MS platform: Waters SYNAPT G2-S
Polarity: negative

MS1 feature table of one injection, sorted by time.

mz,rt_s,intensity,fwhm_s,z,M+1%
974.562,620,1.3e3,4,1,61
1100.599,620,9.7e2,4,-,-
538.250,620,6.7e2,6,-,-
826.462,620,6.6e2,4,-,-
1029.684,621,3.0e3,5,1,58
1047.559,621,1.5e3,4,-,-
526.302,621,1.4e3,10,-,-
538.313,621,1.2e3,5,-,-
482.300,621,9.6e2,3,-,-
196.038,621,9.4e2,4,-,-
331.231,622,3.8e3,27,1,22
608.356,622,2.8e3,5,-,-
653.299,622,1.8e3,9,-,-
433.214,622,1.6e3,16,-,-
269.212,622,1.6e3,5,-,-
403.205,622,9.7e2,11,-,-
554.345,622,8.4e2,5,-,-
476.263,622,7.3e2,17,-,-
842.592,622,6.6e2,15,1,63
726.390,622,6.1e2,19,-,-
595.315,622,6.1e2,20,-,-
266.151,622,5.6e2,9,-,-
321.227,622,4.8e2,16,-,-
493.292,622,4.2e2,13,-,-
439.271,622,4.1e2,11,-,-
504.308,623,3.9e3,4,-,-
613.334,623,3.9e3,32,-,-
994.625,623,2.8e3,5,1,49
425.257,623,2.4e3,15,1,24
465.286,623,1.7e3,5,-,-
536.207,623,1.5e3,4,-,-
459.230,623,1.4e3,17,-,-
824.544,623,1.3e3,4,1,48
471.266,623,1.2e3,12,-,-
723.370,623,8.0e2,28,-,-
433.331,623,7.8e2,8,-,-
505.271,623,7.6e2,18,-,-
1045.643,623,5.9e2,6,-,-
224.069,623,5.3e2,7,-,-
874.469,623,5.0e2,6,-,-
670.326,623,4.6e2,18,-,-
507.272,624,2.7e3,5,1,22
636.281,624,2.1e3,7,-,-
610.370,624,1.9e3,5,-,-
583.335,624,1.9e3,4,-,-
846.527,624,1.7e3,5,1,52
706.262,624,1.6e3,6,-,-
456.268,624,1.6e3,6,-,-
560.298,624,1.4e3,11,1,31
987.638,624,1.3e3,4,-,-
798.529,624,1.2e3,5,-,-
826.557,624,9.9e2,5,-,-
606.339,624,8.5e2,4,-,-
112.986,624,8.0e2,6,-,-
461.268,624,7.9e2,8,-,-
300.263,624,7.7e2,9,-,-
840.574,624,7.6e2,4,-,-
417.242,624,6.1e2,5,-,-
468.298,624,4.4e2,7,-,-
470.288,624,4.2e2,17,-,-
477.262,624,4.1e2,22,-,-
860.545,625,1.4e3,6,1,43
279.233,625,1.1e3,6,-,-
724.368,625,9.1e2,12,-,-
738.200,625,8.2e2,7,-,-
669.296,625,5.8e2,14,-,-
1120.660,625,5.1e2,5,-,-
702.318,625,4.9e2,5,-,-
367.246,625,4.2e2,8,-,-
532.340,626,2.7e3,4,1,40
593.301,626,1.2e3,12,-,-
616.361,626,1.1e3,5,-,-
307.264,626,6.5e2,17,-,-
668.319,628,2.7e3,16,1,38
469.283,628,1.4e3,15,-,-
283.111,628,1.4e3,16,-,-
513.310,628,1.0e3,11,1,27
760.473,628,5.9e2,13,-,-
646.335,628,5.0e2,11,-,-
598.281,629,1.7e3,4,-,-
360.190,629,5.9e2,13,-,-
311.294,629,5.9e2,16,-,-
467.266,630,2.6e3,3,-,-
636.224,630,2.2e3,5,1,31
554.309,630,2.0e3,4,1,27
490.280,630,1.6e3,14,1,20
604.286,630,1.4e3,5,-,-
416.280,630,1.2e3,6,-,-
739.232,630,1.1e3,6,-,-
913.504,630,5.1e2,20,-,-
774.494,630,4.7e2,23,-,-
205.160,631,3.1e3,7,-,-
804.413,631,2.7e3,6,1,38
407.187,631,8.2e2,22,-,-
652.379,631,7.9e2,4,-,-
638.365,631,6.9e2,7,-,-
620.353,631,5.7e2,16,1,41
774.488,631,4.8e2,21,-,-
688.380,631,4.4e2,24,-,-
669.305,631,4.2e2,11,-,-
788.473,631,4.2e2,22,-,-
634.370,632,4.4e3,4,1,35
505.311,632,3.9e3,8,-,-
310.239,632,1.8e3,3,-,-
712.403,632,1.5e3,4,1,42
572.295,632,1.3e3,6,-,-
702.359,632,5.2e2,6,-,-
494.360,633,2.9e3,13,1,32
194.906,633,1.9e3,25,-,-
696.281,633,1.8e3,5,1,37
524.335,633,1.3e3,6,-,-
604.233,633,1.3e3,4,-,-
305.195,633,7.7e2,23,-,-
737.385,633,6.3e2,19,-,-
662.462,633,6.1e2,10,-,-
557.338,633,5.6e2,24,-,-
564.329,634,4.6e3,5,1,31
365.269,634,4.1e3,5,1,24
462.299,634,4.0e3,5,1,33
667.306,634,3.5e3,25,-,-
626.275,634,2.2e3,5,-,-
341.196,634,2.0e3,21,1,32
369.275,634,1.9e3,4,-,-
469.204,634,5.1e2,10,-,-
603.329,634,4.3e2,18,-,-
304.203,635,3.2e3,27,-,-
464.314,635,2.8e3,6,1,31
632.355,635,1.0e3,7,-,-
753.381,635,1.0e3,25,1,53
508.339,635,9.6e2,7,-,-
622.407,635,5.9e2,18,1,58
609.256,635,4.7e2,30,-,-
701.242,635,4.5e2,8,-,-
590.309,635,4.4e2,30,-,-
562.223,635,4.2e2,4,-,-
469.331,636,4.6e3,5,-,-
534.281,636,3.7e3,5,1,33
269.248,636,3.4e3,5,1,14
491.298,636,3.0e3,5,1,30
742.286,636,2.0e3,6,1,43
574.312,636,7.8e2,9,-,-
363.218,636,7.3e2,5,-,-
971.563,636,7.0e2,6,-,-
624.316,636,4.7e2,12,-,-
297.243,637,3.5e3,6,1,22
550.314,637,3.0e3,5,1,32
739.235,637,1.6e3,19,1,41
664.291,637,1.5e3,5,-,-
216.854,637,1.2e3,35,-,-
427.247,637,8.6e2,5,-,-
660.349,637,7.2e2,8,-,-
782.278,637,4.4e2,5,-,-
678.432,639,7.4e2,5,-,-
352.224,639,7.3e2,22,-,-
927.523,639,5.0e2,25,-,-
562.314,640,4.5e3,6,1,31
602.327,640,1.7e3,31,-,-
463.268,640,1.5e3,4,-,-
573.414,640,1.4e3,6,1,31
269.212,640,1.3e3,7,-,-
580.357,640,1.0e3,7,-,-
681.401,640,8.5e2,9,-,-
489.257,640,6.6e2,8,-,-
604.327,640,5.4e2,14,-,-
578.345,641,3.3e3,6,1,35
814.560,641,2.9e3,5,1,35
786.489,641,2.4e3,13,1,74
982.628,641,1.8e3,5,1,80
299.201,641,1.8e3,4,-,-
622.333,641,1.6e3,5,1,34
800.544,641,1.2e3,6,1,50
710.294,641,1.0e3,4,-,-
481.297,641,7.4e2,8,-,-
546.318,641,5.9e2,9,-,-
660.387,641,5.7e2,8,-,-
694.260,641,5.4e2,6,-,-
650.329,641,5.1e2,7,-,-
519.275,641,4.2e2,9,-,-
492.345,642,4.7e3,6,1,23
299.259,642,4.6e3,9,-,-
390.267,642,2.1e3,26,-,-
848.543,642,1.1e3,5,-,-
225.186,642,1.0e3,4,-,-
624.289,642,7.9e2,4,-,-
650.401,642,6.6e2,7,-,-
559.262,642,6.5e2,34,-,-
495.273,642,6.0e2,7,-,-
409.307,643,1.9e3,3,-,-
373.202,643,1.7e3,27,1,24
621.330,643,1.3e3,9,-,-
652.377,643,8.5e2,6,1,42
474.187,643,4.9e2,15,-,-
674.370,643,4.8e2,14,-,-
612.349,644,3.5e3,5,-,-
351.220,644,2.8e3,24,-,-
650.366,644,2.2e3,6,1,32
409.235,644,1.7e3,25,1,27
606.339,644,1.6e3,3,-,-
664.378,644,1.6e3,5,1,48
654.373,644,1.1e3,4,-,-
